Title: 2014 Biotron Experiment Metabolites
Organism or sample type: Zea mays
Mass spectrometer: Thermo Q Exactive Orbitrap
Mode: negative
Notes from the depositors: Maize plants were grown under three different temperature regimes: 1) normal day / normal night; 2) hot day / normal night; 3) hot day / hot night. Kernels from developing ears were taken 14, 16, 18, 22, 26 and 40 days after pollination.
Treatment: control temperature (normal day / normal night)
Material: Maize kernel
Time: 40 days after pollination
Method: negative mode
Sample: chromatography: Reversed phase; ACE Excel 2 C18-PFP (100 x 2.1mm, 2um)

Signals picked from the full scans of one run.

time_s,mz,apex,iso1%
633,89.0240,1.5e5,-
633,237.1104,7.2e4,19
633,215.1285,2.8e5,12
634,158.9785,2.0e5,-
634,75.0081,8.0e4,-
634,301.0346,6.6e4,18
634,612.2714,9.3e4,46
635,333.0610,1.3e5,21
635,355.0434,1.1e5,20
635,78.9584,3.0e4,-
635,91.0125,5.5e4,-
635,90.9937,4.9e4,-
635,96.9597,2.1e5,-
635,401.0484,7.8e4,20
636,181.9761,8.7e4,-
636,227.0709,4.8e4,-
636,160.9758,3.6e4,-
636,203.1289,2.9e4,-
637,301.0717,6.0e4,-
637,113.1101,3.8e4,-
638,465.2073,1.2e5,23
639,180.0789,6.8e4,-
639,533.1943,3.5e4,30
639,157.0867,3.3e4,-
639,168.0300,3.4e4,-
639,173.1179,7.1e4,15
640,75.0080,8.1e4,-
640,333.0221,1.9e5,10
641,310.1631,1.6e5,18
641,378.1507,4.8e4,-
641,122.0247,3.3e4,-
641,449.2760,1.0e5,30
642,75.0080,8.0e4,-
642,399.1076,5.1e4,21
642,170.9443,1.1e5,-
642,301.0347,6.6e4,-
643,225.1128,4.2e4,-
643,375.1847,3.0e4,-
643,96.9597,2.0e5,-
645,225.1495,1.1e5,18
645,75.0080,8.4e4,-
645,267.0872,8.0e4,14
645,96.9597,2.1e5,-
645,170.9443,1.0e5,-
645,101.0240,5.7e4,-
645,169.0870,6.5e4,-
646,113.0167,5.5e4,-
646,269.1393,3.4e4,-
646,844.2570,5.5e4,46
647,89.0240,1.7e5,-
647,112.9527,4.0e4,-
647,429.1181,3.3e4,29
648,287.2226,5.1e4,-
648,146.9610,1.5e5,-
648,91.0125,4.2e4,-
649,75.0080,7.4e4,-
649,322.9134,5.5e4,-
649,446.9055,9.1e4,-
650,93.0075,1.0e5,-
650,92.0065,2.0e5,-
650,128.9597,5.2e4,-
651,227.1284,5.9e4,18
651,197.9628,5.1e4,-
651,96.9597,2.0e5,-
652,75.0080,8.2e4,-
652,92.0065,2.0e5,-
653,170.9442,1.1e5,-
653,91.0127,4.5e4,-
655,96.9597,2.0e5,-
655,240.9288,5.7e4,-
655,165.9789,5.4e4,-
655,142.9960,4.7e4,-
656,129.0194,3.5e4,-
656,111.0199,1.2e5,8
656,378.9174,2.8e5,-
657,442.8935,2.9e4,-
657,113.1102,3.6e4,-
658,394.2257,5.1e4,-
658,112.9536,6.2e4,-
658,420.9059,4.4e4,-
658,280.9828,2.6e5,7
658,184.9157,4.7e4,-
659,113.0241,6.1e4,-
659,412.9666,3.0e4,-
659,113.0168,6.0e4,-
660,89.0240,1.6e5,-
660,99.0083,5.1e4,-
660,431.2277,3.3e4,29
660,92.0065,2.3e5,-
660,146.9610,1.5e5,-
661,322.9764,3.4e4,-
661,139.0035,3.1e4,-
662,112.9724,9.4e4,-
662,309.1707,5.8e4,21
662,514.8926,3.9e4,-
662,224.9990,3.8e4,-
662,409.0193,7.3e4,18
662,861.2739,6.0e4,-
663,96.9597,2.0e5,-
663,112.9822,1.5e5,-
663,202.0506,3.1e5,13
663,862.2754,3.4e4,26
664,465.2074,4.7e4,-
665,207.1025,4.0e4,-
665,112.9528,4.0e4,-
666,251.1259,7.1e4,-
666,229.1439,2.7e5,14
666,113.0170,5.8e4,-
666,313.2381,3.2e4,-
667,345.2276,7.4e4,21
667,374.9057,5.2e4,-
667,146.9235,3.9e4,-
668,75.0080,8.1e4,-
668,89.0240,1.6e5,-
668,394.2257,5.8e4,28
669,226.9660,7.6e4,-
669,142.9814,3.5e4,-
670,283.0413,3.8e4,-
670,273.0768,1.4e5,22
670,112.9532,5.6e4,-
671,194.0947,6.7e4,-
671,397.2195,1.6e5,25
671,449.2759,8.2e4,29
671,383.1127,6.7e4,-
671,241.1444,3.2e4,-
671,241.1053,2.8e4,-
671,75.0080,8.1e4,-
672,91.0263,3.2e4,-
673,232.9850,3.0e4,-
673,173.1179,1.2e5,10
673,112.9536,5.7e4,-
673,192.9285,5.6e4,-
674,339.0483,1.5e5,21
674,254.9165,3.8e4,-
674,247.0584,3.1e5,12
674,75.0080,7.6e4,-
674,315.0461,5.4e4,-
674,90.9801,3.0e4,-
674,181.0870,7.5e4,-
675,249.9636,9.5e4,-
675,301.2018,4.6e4,27
675,327.2169,2.6e5,19
675,92.0065,2.1e5,-
675,113.0166,5.8e4,-
675,395.2049,5.7e4,-
676,75.0080,7.8e4,-
676,142.9815,3.2e4,-
677,413.1239,8.6e4,28
678,146.9610,1.4e5,-
678,96.9597,1.9e5,-
678,281.0023,3.6e4,-
679,169.0870,2.9e5,9
679,211.1337,4.4e4,-
679,237.0739,6.8e4,14
679,457.0674,4.4e4,22
680,113.0106,2.8e4,-
680,92.0065,2.1e5,-
681,217.1440,3.6e4,-
681,129.0194,3.3e4,-
682,93.0075,1.0e5,-
682,227.1284,3.0e4,-
682,165.0920,3.8e4,-
683,87.0082,2.2e5,-
683,146.9610,1.2e5,-
683,847.2312,8.1e4,40
684,258.9356,5.2e4,-
685,199.0971,7.2e4,13
685,255.1211,3.0e4,-
685,187.1339,8.7e4,13
685,256.9389,9.1e4,-
686,188.9512,2.1e5,-
686,190.9482,1.3e5,-
686,91.0265,3.0e4,-
686,251.0920,3.1e4,-
686,112.9723,9.8e4,-
686,374.2543,3.0e4,37
687,104.9537,2.4e5,-
687,343.2483,5.5e4,22
687,96.9597,2.0e5,-
688,306.9186,1.1e5,-
688,146.9610,1.3e5,-
688,75.0080,9.0e4,-
689,259.1907,6.7e4,19
691,146.9610,1.4e5,-
691,127.0149,9.7e4,-
691,221.0815,1.5e5,15
691,289.0694,4.3e4,-
691,639.3019,2.8e4,47
691,311.2229,2.9e4,-
692,285.2069,8.4e4,-
693,315.1815,5.4e4,23
693,447.1342,4.8e4,23
693,341.1962,3.4e4,-
694,137.0061,3.0e4,-
694,96.9597,2.1e5,-
695,112.9531,5.7e4,-
695,75.0080,7.1e4,-
695,112.9600,3.3e4,-
695,140.9861,1.1e5,-
695,90.9937,5.0e4,-
